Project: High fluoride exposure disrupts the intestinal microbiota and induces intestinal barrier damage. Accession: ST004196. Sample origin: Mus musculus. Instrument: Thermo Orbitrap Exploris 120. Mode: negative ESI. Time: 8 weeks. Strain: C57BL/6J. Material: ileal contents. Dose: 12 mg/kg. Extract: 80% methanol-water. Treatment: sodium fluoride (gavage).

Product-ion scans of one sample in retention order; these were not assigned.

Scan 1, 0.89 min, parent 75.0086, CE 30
strong (>30%): 75.0086
weak (<5%): 72.9930

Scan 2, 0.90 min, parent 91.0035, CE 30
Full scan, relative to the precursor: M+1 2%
strong (>30%): 44.9981

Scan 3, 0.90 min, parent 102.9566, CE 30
strong (>30%): 59.0137

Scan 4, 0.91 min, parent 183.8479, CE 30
strong (>30%): 57.9756 183.8478
medium (5-30%): 140.0832
weak (<5%): 116.0716

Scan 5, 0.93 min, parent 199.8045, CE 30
strong (>30%): 199.8046 136.0071 80.9650 162.8387 164.8357 74.0069
medium (5-30%): 120.0123 112.9368 142.9460
weak (<5%): 98.9564 155.0818 170.9412

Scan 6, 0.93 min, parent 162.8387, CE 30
strong (>30%): 162.8386
weak (<5%): 91.0556 80.9652 59.0135 119.0347

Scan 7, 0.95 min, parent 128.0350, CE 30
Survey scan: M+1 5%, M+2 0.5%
strong (>30%): 128.0350
weak (<5%): 84.0455

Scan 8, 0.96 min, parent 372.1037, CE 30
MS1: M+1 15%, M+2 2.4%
strong (>30%): 128.0350

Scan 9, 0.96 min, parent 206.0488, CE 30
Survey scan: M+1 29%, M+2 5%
strong (>30%): 98.0609 206.0491 115.0272 142.0507 164.0383 191.0254 62.9909
medium (5-30%): 98.0246 84.0453 162.0585 134.0280
weak (<5%): 112.0401 72.0088

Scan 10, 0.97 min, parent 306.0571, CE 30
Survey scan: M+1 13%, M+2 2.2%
strong (>30%): 61.9882

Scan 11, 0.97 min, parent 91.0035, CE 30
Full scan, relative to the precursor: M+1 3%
strong (>30%): 44.9981

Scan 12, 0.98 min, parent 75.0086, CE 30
strong (>30%): 75.0086
weak (<5%): 72.9929 47.0138

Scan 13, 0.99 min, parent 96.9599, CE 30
strong (>30%): 96.9600
medium (5-30%): 78.9589

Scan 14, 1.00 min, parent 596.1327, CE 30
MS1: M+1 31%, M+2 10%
strong (>30%): 415.0584
medium (5-30%): 307.0015 325.0119 180.0663
weak (<5%): 416.0614

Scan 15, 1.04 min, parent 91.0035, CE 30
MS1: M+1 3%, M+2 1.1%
strong (>30%): 44.9981

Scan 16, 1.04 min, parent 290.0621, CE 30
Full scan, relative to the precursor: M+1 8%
strong (>30%): 61.9882 229.0171
medium (5-30%): 128.0351 200.0560
weak (<5%): 120.9597

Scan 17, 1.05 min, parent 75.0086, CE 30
strong (>30%): 75.0086
weak (<5%): 72.9930

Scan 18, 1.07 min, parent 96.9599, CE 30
strong (>30%): 96.9599
weak (<5%): 78.9589

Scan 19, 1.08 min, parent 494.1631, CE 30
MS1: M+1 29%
strong (>30%): 266.0888
medium (5-30%): 150.0419

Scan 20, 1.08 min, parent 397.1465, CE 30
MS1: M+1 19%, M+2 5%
strong (>30%): 130.0506 266.0887
medium (5-30%): 88.0402 150.0418

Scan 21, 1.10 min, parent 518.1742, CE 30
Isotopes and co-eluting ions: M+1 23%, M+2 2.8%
strong (>30%): 266.0889 251.0780
medium (5-30%): 150.0419 135.0309

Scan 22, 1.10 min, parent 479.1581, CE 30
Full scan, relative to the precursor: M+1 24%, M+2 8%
strong (>30%): 479.1582
medium (5-30%): 251.0783
weak (<5%): 53.2408

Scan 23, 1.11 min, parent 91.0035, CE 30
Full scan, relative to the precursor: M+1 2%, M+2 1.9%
strong (>30%): 44.9981

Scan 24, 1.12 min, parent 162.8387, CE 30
strong (>30%): 162.8388
weak (<5%): 91.0552 79.9573 119.0497 59.0137 73.0293 71.0139 74.0326 119.0347 89.0247

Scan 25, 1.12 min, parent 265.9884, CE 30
strong (>30%): 150.0418 219.9829
medium (5-30%): 176.0574 237.9935

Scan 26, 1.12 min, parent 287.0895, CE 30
strong (>30%): 251.0780
medium (5-30%): 135.0310 189.0223

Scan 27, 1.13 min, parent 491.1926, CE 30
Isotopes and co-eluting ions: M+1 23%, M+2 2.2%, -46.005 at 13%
strong (>30%): 231.0195 316.1084
medium (5-30%): 187.0300 433.2620 314.0916 185.0138
weak (<5%): 270.1032

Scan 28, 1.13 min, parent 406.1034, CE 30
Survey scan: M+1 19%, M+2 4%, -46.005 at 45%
strong (>30%): 231.0195
medium (5-30%): 187.0298 145.9306 185.0149

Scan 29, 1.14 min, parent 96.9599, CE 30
strong (>30%): 96.9599
weak (<5%): 78.9588

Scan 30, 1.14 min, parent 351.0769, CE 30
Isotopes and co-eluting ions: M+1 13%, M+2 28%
strong (>30%): 219.9829
medium (5-30%): 237.9935
weak (<5%): 134.8940 130.0874

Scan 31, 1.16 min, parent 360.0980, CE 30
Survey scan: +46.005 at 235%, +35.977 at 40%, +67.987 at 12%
strong (>30%): 231.0195 187.0298 185.0140 333.1113
medium (5-30%): 203.0251 186.0217 315.1017 270.1026 130.0873 89.9409 248.0238
weak (<5%): 332.1197 231.0487

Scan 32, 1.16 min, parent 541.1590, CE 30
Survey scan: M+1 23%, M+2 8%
strong (>30%): 497.1691 138.9705 479.1582 120.9599 541.1558
medium (5-30%): 94.9806 179.0558 503.1602 366.0907
weak (<5%): 234.9953 231.0208 89.0239

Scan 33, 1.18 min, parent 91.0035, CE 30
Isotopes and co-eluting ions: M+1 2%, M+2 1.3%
strong (>30%): 44.9981

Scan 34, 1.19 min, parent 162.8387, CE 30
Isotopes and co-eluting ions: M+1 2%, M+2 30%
strong (>30%): 162.8386
weak (<5%): 91.0553 59.0138 119.0501 79.9572 73.0294

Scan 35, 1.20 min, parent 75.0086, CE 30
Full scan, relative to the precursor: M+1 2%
strong (>30%): 75.0086
weak (<5%): 72.9930

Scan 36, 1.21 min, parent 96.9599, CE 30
strong (>30%): 96.9598
weak (<5%): 78.9589

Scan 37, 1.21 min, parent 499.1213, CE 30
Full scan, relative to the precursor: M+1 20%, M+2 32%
strong (>30%): 89.0242 119.0348 226.0433 198.1830 224.0750 358.8552 162.0846 406.9070 117.1552

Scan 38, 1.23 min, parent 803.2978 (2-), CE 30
strong (>30%): 428.2144 384.1877 1072.3502
medium (5-30%): 323.0987 179.0563 429.2185 869.2789 284.1259 910.3030 545.1741 1012.3307 385.1907 850.2724 707.2249

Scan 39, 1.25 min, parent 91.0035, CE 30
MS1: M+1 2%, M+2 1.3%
strong (>30%): 44.9981

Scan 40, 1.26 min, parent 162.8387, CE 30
strong (>30%): 162.8387
weak (<5%): 91.0550 119.0501 79.9572 59.0137

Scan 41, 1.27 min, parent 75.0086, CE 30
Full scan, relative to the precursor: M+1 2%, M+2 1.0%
strong (>30%): 75.0086
weak (<5%): 72.9930

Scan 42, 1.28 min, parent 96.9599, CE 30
strong (>30%): 96.9599
weak (<5%): 78.9589

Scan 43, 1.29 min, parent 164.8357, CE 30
strong (>30%): 164.8358
medium (5-30%): 80.9652 147.0449
weak (<5%): 79.9572 44.9981 96.9599 151.0515

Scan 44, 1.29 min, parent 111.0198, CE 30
strong (>30%): 111.0198 41.9985

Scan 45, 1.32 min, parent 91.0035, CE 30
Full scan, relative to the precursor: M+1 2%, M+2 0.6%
strong (>30%): 44.9981

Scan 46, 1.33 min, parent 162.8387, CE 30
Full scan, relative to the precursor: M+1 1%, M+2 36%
strong (>30%): 162.8387
weak (<5%): 91.0551 59.0138 119.0503 79.9571

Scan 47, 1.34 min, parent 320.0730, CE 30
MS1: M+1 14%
strong (>30%): 61.9882 285.0545
medium (5-30%): 190.0988 216.0784 174.9552 96.0203 233.1028 298.9513 232.8552 127.1255 302.0819

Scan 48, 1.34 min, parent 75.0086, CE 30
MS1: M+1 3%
strong (>30%): 75.0086
weak (<5%): 72.9929

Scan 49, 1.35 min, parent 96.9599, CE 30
strong (>30%): 96.9599
weak (<5%): 78.9589

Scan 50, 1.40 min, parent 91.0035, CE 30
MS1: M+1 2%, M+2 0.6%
strong (>30%): 44.9981

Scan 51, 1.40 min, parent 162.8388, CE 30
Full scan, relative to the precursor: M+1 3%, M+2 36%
strong (>30%): 162.8386
weak (<5%): 91.0550 59.0137 119.0500 73.0293 44.9980

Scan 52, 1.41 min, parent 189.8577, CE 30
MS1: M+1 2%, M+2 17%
strong (>30%): 143.8648 161.8755
medium (5-30%): 189.8576 102.9486 61.9882 146.9382

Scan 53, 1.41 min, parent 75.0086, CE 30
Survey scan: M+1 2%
strong (>30%): 75.0086
weak (<5%): 72.9930

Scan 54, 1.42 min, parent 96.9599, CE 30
strong (>30%): 96.9599
weak (<5%): 78.9589

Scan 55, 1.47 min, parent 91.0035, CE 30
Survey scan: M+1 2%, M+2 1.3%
strong (>30%): 44.9981

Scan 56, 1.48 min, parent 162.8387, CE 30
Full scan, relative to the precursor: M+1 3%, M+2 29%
strong (>30%): 162.8387
weak (<5%): 91.0552 59.0136 119.0504 44.9981

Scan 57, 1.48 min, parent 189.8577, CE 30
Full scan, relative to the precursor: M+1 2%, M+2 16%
strong (>30%): 143.8648
medium (5-30%): 161.8756 189.8577 102.9486 61.9883 146.9382

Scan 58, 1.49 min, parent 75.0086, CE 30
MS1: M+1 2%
strong (>30%): 75.0086
weak (<5%): 72.9930

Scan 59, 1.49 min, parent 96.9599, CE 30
strong (>30%): 96.9599
weak (<5%): 78.9589

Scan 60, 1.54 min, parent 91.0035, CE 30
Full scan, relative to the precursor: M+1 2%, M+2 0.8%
strong (>30%): 44.9981
